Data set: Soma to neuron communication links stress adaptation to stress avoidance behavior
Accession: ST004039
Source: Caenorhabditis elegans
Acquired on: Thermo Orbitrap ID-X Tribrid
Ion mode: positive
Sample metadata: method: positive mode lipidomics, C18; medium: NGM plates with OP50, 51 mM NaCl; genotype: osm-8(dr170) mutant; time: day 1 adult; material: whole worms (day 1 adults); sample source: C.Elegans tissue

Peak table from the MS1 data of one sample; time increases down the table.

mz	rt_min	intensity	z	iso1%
724.4903	8.30	9.9e4	-	-
797.5436	8.35	1.5e5	-	-
800.5436	8.38	2.1e5	1	42
304.2119	8.38	1.8e5	-	-
427.3782	8.38	1.2e5	-	-
455.2252	8.38	9.7e4	-	-
480.4775	8.41	5.8e5	1	38
767.6144	8.43	1.8e5	-	-
292.2119	8.43	9.7e4	-	-
447.3468	8.46	3.1e5	-	-
814.5956	8.46	2.6e5	1	49
818.5697	8.46	2.0e5	1	54
492.4048	8.46	1.9e5	-	-
686.4752	8.46	1.6e5	-	-
410.3993	8.46	1.4e5	-	-
528.4776	8.46	1.0e5	-	-
411.4197	8.48	3.8e5	1	32
830.6212	8.48	1.3e5	-	-
830.5277	8.48	1.0e5	-	-
888.6223	8.51	4.0e5	1	64
393.2680	8.51	9.4e4	-	-
802.5358	8.53	5.4e5	1	46
760.5485	8.53	2.2e5	1	36
814.5593	8.53	1.5e5	-	-
838.6073	8.53	1.4e5	1	48
416.3370	8.53	1.0e5	-	-
850.6073	8.53	9.4e4	-	-
514.4830	8.56	4.3e5	1	32
362.2977	8.56	3.5e5	2	36
1398.0193	8.56	1.6e5	-	-
902.5754	8.56	1.6e5	-	-
433.2992	8.56	1.1e5	-	-
914.5750	8.61	8.4e5	1	51
724.4911	8.61	5.1e5	1	45
919.5307	8.61	1.3e5	-	-
674.4753	8.63	1.9e5	1	44
836.5796	8.63	1.4e5	-	-
886.5134	8.66	8.6e5	1	69
466.3010	8.66	2.1e5	-	-
372.2745	8.66	1.7e5	-	-
756.5437	8.66	1.4e5	-	-
863.4374	8.66	1.0e5	-	-
858.4820	8.68	5.4e5	1	63
899.5091	8.68	3.2e5	1	64
776.5436	8.68	2.7e5	1	50
928.5602	8.68	1.4e5	1	72
827.5543	8.71	2.7e5	-	-
712.4910	8.73	2.9e5	1	42
878.5755	8.79	1.5e5	-	-
838.6073	8.79	1.3e5	1	62
828.5516	8.84	7.6e5	1	61
864.6219	8.84	4.5e5	1	46
556.4420	8.84	1.5e5	-	-
804.0460	8.86	1.9e5	-	-
764.5437	8.86	1.6e5	-	-
896.5392	8.86	1.5e5	-	-
879.6590	8.86	1.4e5	1	59
830.5107	8.86	1.2e5	-	-
826.6074	8.86	1.0e5	-	-
893.6734	8.86	1.0e5	-	-
852.5515	8.89	2.4e5	1	43
814.5948	8.89	1.2e5	1	45
888.6224	8.89	1.2e5	-	-
818.5693	8.91	8.2e5	1	48
762.5643	8.91	2.2e5	1	47
711.5415	8.91	1.4e5	-	-
284.2948	8.91	1.1e5	-	-
1158.7173	8.94	9.5e4	2	127
692.5224	8.96	5.0e5	1	33
752.5199	8.96	2.4e5	1	42
724.4910	8.96	1.4e5	1	45
564.3744	8.96	1.1e5	-	-
726.5302	8.99	1.8e5	1	48
698.4990	8.99	1.5e5	-	-
420.2955	8.99	1.0e5	-	-
460.2905	9.01	2.4e5	-	-
318.2275	9.01	2.0e5	-	-
480.2804	9.01	1.9e5	-	-
654.5304	9.01	1.8e5	-	-
814.5594	9.01	1.5e5	-	-
788.5225	9.06	6.2e5	1	52
432.2956	9.06	3.3e5	-	-
662.4758	9.06	3.2e5	1	41
826.5593	9.09	5.3e5	1	48
267.1200	9.09	1.0e5	-	-
441.2095	9.09	9.6e4	-	-
790.5357	9.11	5.2e5	1	46
750.5069	9.11	3.8e5	1	52
826.6078	9.11	1.0e5	-	-
421.2546	9.11	1.0e5	-	-
700.4912	9.14	3.2e5	1	39
847.6034	9.16	5.3e5	1	46
570.5472	9.16	1.3e5	-	-
414.2848	9.16	1.1e5	-	-
740.5196	9.16	1.1e5	-	-
778.5360	9.19	5.2e5	1	52
352.2330	9.19	3.9e5	-	-
330.2276	9.19	2.1e5	-	-
814.6074	9.19	1.5e5	-	-
1088.3491	9.19	9.9e4	-	-
364.2331	9.22	6.4e5	-	-
462.3062	9.22	2.9e5	-	-
422.2749	9.22	2.8e5	1	19
930.6066	9.22	2.3e5	1	54
330.1912	9.22	2.3e5	-	-
410.2748	9.22	1.5e5	-	-
928.5910	9.22	1.4e5	-	-
434.3111	9.22	1.3e5	-	-
552.3377	9.22	1.1e5	-	-
524.3430	9.22	1.0e5	-	-
465.2894	9.22	9.8e4	-	-
512.3065	9.22	9.6e4	-	-
907.5306	9.24	4.3e5	1	63
885.5484	9.24	3.9e5	1	65
712.4911	9.24	2.7e5	1	51
418.2800	9.24	2.7e5	-	-
625.5192	9.24	2.5e5	-	-
416.2643	9.24	2.1e5	-	-
518.2958	9.24	1.1e5	-	-
452.2854	9.24	9.6e4	-	-
409.2632	9.27	1.1e5	-	-
496.3117	9.27	9.6e4	-	-
488.3582	9.27	9.3e4	-	-
790.5594	9.29	3.3e5	1	57
738.5071	9.32	4.5e5	1	39
336.2381	9.32	1.8e5	-	-
854.5672	9.37	3.0e5	1	46
752.5168	9.37	2.0e5	1	62
546.3635	9.37	1.1e5	-	-
287.1491	9.37	9.4e4	-	-
612.4835	9.39	5.0e5	1	26
447.4173	9.39	3.8e5	-	-
470.4932	9.39	3.6e5	-	-
764.5224	9.39	2.1e5	1	41
790.5356	9.42	9.1e5	1	44
407.4248	9.42	4.5e5	1	42
442.4619	9.42	2.3e5	-	-
802.5361	9.44	6.9e5	1	50
826.6073	9.44	4.0e5	1	44
838.6072	9.44	3.5e5	1	50
783.5629	9.44	2.7e5	-	-
816.6121	9.47	1.9e5	1	51
806.5297	9.49	5.3e5	1	47
806.4905	9.49	1.5e5	-	-
829.0536	9.52	2.7e5	-	-
893.6737	9.52	2.7e5	1	59
818.0614	9.52	2.6e5	2	84
1231.8349	9.52	2.0e5	1	58
923.6840	9.52	1.9e5	1	66
1220.8435	9.52	1.9e5	2	86
907.6890	9.52	1.4e5	1	59
806.6077	9.54	7.4e5	-	-
806.6335	9.54	2.8e5	-	-
844.5255	9.54	2.5e5	1	67
910.5537	9.54	1.7e5	1	47
427.4146	9.54	1.7e5	-	-
806.4777	9.54	1.1e5	-	-
688.4910	9.57	4.0e5	1	46
814.6063	9.57	1.4e5	-	-
650.4758	9.57	1.2e5	-	-
281.2476	9.57	1.2e5	-	-
512.4674	9.59	6.5e5	1	30
804.5513	9.65	8.9e5	1	54
703.5750	9.65	6.4e5	1	35
811.5597	9.65	1.5e5	-	-
782.5218	9.65	1.0e5	-	-
840.6223	9.67	5.9e5	1	48
269.1386	9.67	1.2e5	-	-
426.2698	9.67	1.2e5	-	-
366.2123	9.67	1.0e5	-	-
787.6188	9.70	6.1e5	1	48
764.5428	9.70	5.0e5	1	48
758.5812	9.70	3.7e5	-	-
802.6069	9.70	3.6e5	1	51
852.6226	9.70	3.3e5	1	52
1486.1079	9.70	2.5e5	1	97
785.6030	9.70	2.4e5	1	59
504.3167	9.70	2.0e5	-	-
520.3116	9.70	1.7e5	-	-
569.5409	9.70	1.2e5	-	-
368.3887	9.72	6.6e5	1	26
816.5512	9.72	5.7e5	1	44
438.2698	9.72	2.0e5	-	-
410.2748	9.72	1.5e5	-	-
492.3164	9.72	1.2e5	-	-
739.5100	9.72	1.1e5	-	-
480.3168	9.72	1.1e5	-	-
273.1333	9.72	1.0e5	-	-
343.2116	9.72	1.0e5	-	-
294.1912	9.75	1.8e5	-	-
814.5588	9.75	1.7e5	-	-
422.2749	9.77	2.5e5	-	-
820.5851	9.80	3.3e5	1	58
494.2960	9.80	1.7e5	-	-
754.5384	9.80	9.7e4	-	-
714.5069	9.82	5.6e5	1	38
676.4911	9.82	3.7e5	1	37
629.4566	9.82	2.8e5	1	50
740.5204	9.82	1.6e5	-	-
716.5625	9.82	1.1e5	-	-
562.3584	9.82	1.0e5	-	-
791.5556	9.87	1.7e5	-	-
436.2905	9.87	9.8e4	-	-
854.5666	9.90	4.2e5	1	54
792.5542	9.90	4.1e5	1	60
553.8950	9.90	3.1e5	2	52
1106.7830	9.90	1.8e5	1	72
739.5261	9.92	6.0e5	1	47
464.2854	9.92	3.2e5	1	26
916.5910	9.92	1.3e5	-	-
392.2644	9.95	3.5e5	1	22
768.5774	9.95	2.1e5	1	73
368.2280	9.95	1.5e5	-	-
329.1571	9.95	1.5e5	-	-
688.4912	9.98	3.1e5	-	-
478.3891	9.98	2.4e5	-	-
370.2589	9.98	1.1e5	-	-
640.5877	10.00	4.1e5	1	42
352.2331	10.00	3.4e5	-	-
416.2644	10.00	1.7e5	-	-
726.5071	10.03	6.5e5	1	52
703.5748	10.03	3.2e5	1	39
438.2334	10.03	9.5e4	-	-
760.4885	10.05	3.2e5	1	50
841.5700	10.08	3.9e5	1	51
1483.0575	10.08	2.1e5	-	-
1488.1002	10.08	1.7e5	1	72
802.6068	10.10	5.4e5	1	49
775.5597	10.10	1.4e5	-	-
730.5380	10.10	1.1e5	-	-
804.5513	10.13	9.2e5	1	51
840.6223	10.13	6.5e5	1	53
778.5593	10.13	4.4e5	1	44
761.5328	10.13	1.0e5	-	-
786.5043	10.15	6.1e5	1	43
427.2514	10.15	5.8e5	1	19
587.3435	10.15	3.5e5	1	44
632.4011	10.15	1.7e5	-	-
609.3254	10.15	1.5e5	-	-
604.3700	10.18	6.5e5	1	33
735.6011	10.18	2.7e5	1	40
569.3329	10.18	1.7e5	-	-
502.3011	10.18	1.2e5	-	-
676.4911	10.20	1.7e5	-	-
794.6178	10.20	9.9e4	-	-
816.5513	10.23	9.1e5	1	51
852.6219	10.23	4.9e5	1	58
743.5570	10.23	2.0e5	-	-
828.6224	10.25	2.0e5	1	60
678.5093	10.28	8.4e5	1	53
792.5515	10.28	4.9e5	1	50
880.5908	10.28	3.9e5	1	41
706.5396	10.28	2.0e5	1	57
683.4645	10.28	1.3e5	-	-
752.5224	10.30	6.3e5	1	54
409.2632	10.30	1.0e5	-	-
684.4683	10.30	9.6e4	-	-
702.5068	10.36	8.4e5	1	47
714.5068	10.36	3.3e5	-	-
664.4914	10.36	1.9e5	1	36
503.8871	10.38	2.6e5	2	66
654.4842	10.38	1.7e5	-	-
866.6382	10.41	4.7e5	1	52
1006.7667	10.41	3.6e5	1	76
733.5855	10.41	2.9e5	1	55
808.5456	10.41	1.2e5	-	-
740.5227	10.43	5.4e5	1	46
851.6352	10.46	6.7e5	1	54
779.5551	10.46	1.3e5	-	-
808.6265	10.46	1.3e5	-	-
377.2285	10.48	1.0e5	-	-
746.6507	10.48	9.8e4	-	-
810.5269	10.51	1.1e5	-	-
267.1201	10.51	9.6e4	-	-
805.5716	10.53	3.1e5	-	-
768.5546	10.53	1.1e5	-	-
441.4303	10.56	9.3e5	1	36
790.5383	10.56	3.8e5	1	53
874.5545	10.56	1.1e5	-	-
770.6293	10.56	9.8e4	-	-
790.6071	10.58	5.1e5	1	53
771.5261	10.58	1.9e5	-	-
808.5259	10.58	1.7e5	1	47
782.0608	10.58	1.5e5	-	-
887.6840	10.58	1.2e5	-	-
755.5392	10.61	3.5e5	-	-
770.5325	10.61	3.4e5	1	44
904.5906	10.61	2.4e5	1	74
1470.1932	10.61	2.4e5	1	88
738.6034	10.61	2.1e5	-	-
871.6894	10.61	1.1e5	-	-
1476.2871	10.63	2.7e5	1	115
796.7001	10.63	2.4e5	-	-
852.6222	10.63	1.9e5	1	39
878.6374	10.63	1.8e5	1	59
857.6748	10.63	1.2e5	-	-
353.2319	10.63	1.0e5	-	-
388.8008	10.66	1.2e5	-	-
738.6828	10.66	1.2e5	-	-
736.4882	10.71	1.0e5	-	-
739.5981	10.74	4.5e5	1	46
763.5591	10.74	1.3e5	-	-
804.5747	10.74	1.2e5	-	-
724.4888	10.74	1.2e5	-	-
906.4834	10.76	1.3e5	-	-
934.5148	10.76	1.2e5	-	-
421.2548	10.76	9.9e4	-	-
377.2286	10.76	9.5e4	-	-
789.5751	10.79	2.5e5	1	42
720.5540	10.79	2.0e5	1	48
762.5046	10.79	1.6e5	-	-
766.5591	10.79	1.2e5	-	-
758.5330	10.79	1.1e5	-	-
792.5749	10.81	5.5e5	1	41
816.6226	10.84	5.8e5	1	48
758.5242	10.84	1.3e5	-	-
795.6452	10.84	1.1e5	-	-
856.5826	10.86	2.1e5	1	61
365.2368	10.86	1.1e5	-	-
892.6540	10.86	1.0e5	-	-
774.5042	10.89	5.8e5	1	49
408.2593	10.89	4.8e5	1	20
327.1414	10.89	1.1e5	-	-
792.5920	10.89	1.1e5	-	-
433.2545	10.89	9.8e4	-	-
442.2648	10.89	9.8e4	-	-
728.5227	10.91	3.7e5	-	-
494.2960	10.91	2.1e5	-	-
506.3325	10.91	1.9e5	-	-
522.3273	10.91	1.8e5	-	-
534.3273	10.91	1.5e5	-	-
415.1940	10.91	1.5e5	-	-
478.2647	10.91	1.4e5	-	-
400.2331	10.91	1.2e5	-	-
283.1150	10.91	1.2e5	-	-
443.2254	10.91	1.1e5	-	-
562.3584	10.91	9.9e4	-	-
450.2334	10.91	9.7e4	-	-
512.3067	10.91	9.5e4	-	-
413.2662	10.94	4.6e5	1	31
306.1912	10.94	3.6e5	-	-
462.3062	10.94	2.6e5	1	26
462.2698	10.94	2.3e5	-	-
404.2280	10.94	2.2e5	-	-
450.2698	10.94	2.1e5	-	-
804.5517	10.94	2.0e5	-	-
466.2647	10.94	1.9e5	-	-
368.2280	10.94	1.8e5	-	-
452.2491	10.94	1.8e5	-	-
482.2960	10.94	1.7e5	-	-
424.2542	10.94	1.7e5	-	-
454.2648	10.94	1.6e5	-	-
431.1888	10.94	1.5e5	-	-
357.1521	10.94	1.5e5	-	-
339.1415	10.94	1.5e5	-	-
459.2203	10.94	1.5e5	-	-
346.1861	10.94	1.4e5	-	-
419.1888	10.94	1.3e5	-	-
489.2309	10.94	1.2e5	-	-
353.1571	10.94	1.2e5	-	-
345.1521	10.94	1.2e5	-	-
295.1152	10.94	1.2e5	-	-
335.1895	10.94	1.2e5	-	-
444.2592	10.94	1.2e5	-	-
369.1520	10.94	1.2e5	-	-
413.1784	10.94	1.2e5	-	-
471.2202	10.94	1.2e5	-	-
399.1992	10.94	1.1e5	-	-
568.3329	10.94	1.1e5	-	-
297.1307	10.94	1.1e5	-	-
480.3168	10.94	1.0e5	-	-
441.2095	10.94	1.0e5	-	-
508.2753	10.94	1.0e5	-	-
488.2855	10.94	1.0e5	-	-
403.1941	10.94	1.0e5	-	-
457.2414	10.94	9.9e4	-	-
486.3061	10.94	9.6e4	-	-
538.3223	10.94	9.4e4	-	-
488.3948	10.94	9.3e4	-	-
566.3172	10.94	9.3e4	-	-
1006.7669	10.96	4.2e5	1	68
478.3011	10.96	2.5e5	-	-
654.5096	10.96	2.3e5	1	47
438.2698	10.96	2.1e5	-	-
422.2386	10.96	1.3e5	-	-
397.1833	10.96	1.3e5	-	-
641.3025	10.96	1.3e5	-	-
455.2253	10.96	1.2e5	-	-
411.1992	10.96	1.0e5	-	-
524.3066	10.96	9.6e4	-	-
472.3269	10.96	9.3e4	-	-
376.3135	10.99	1.3e5	-	-
399.2376	10.99	9.4e4	-	-
673.5431	11.02	7.7e5	1	51
866.6383	11.02	5.8e5	1	58
644.4920	11.02	4.5e5	1	42
687.5591	11.02	3.2e5	1	41
756.5542	11.02	2.9e5	1	50
825.5755	11.04	1.6e5	1	62
843.0691	11.04	1.3e5	-	-
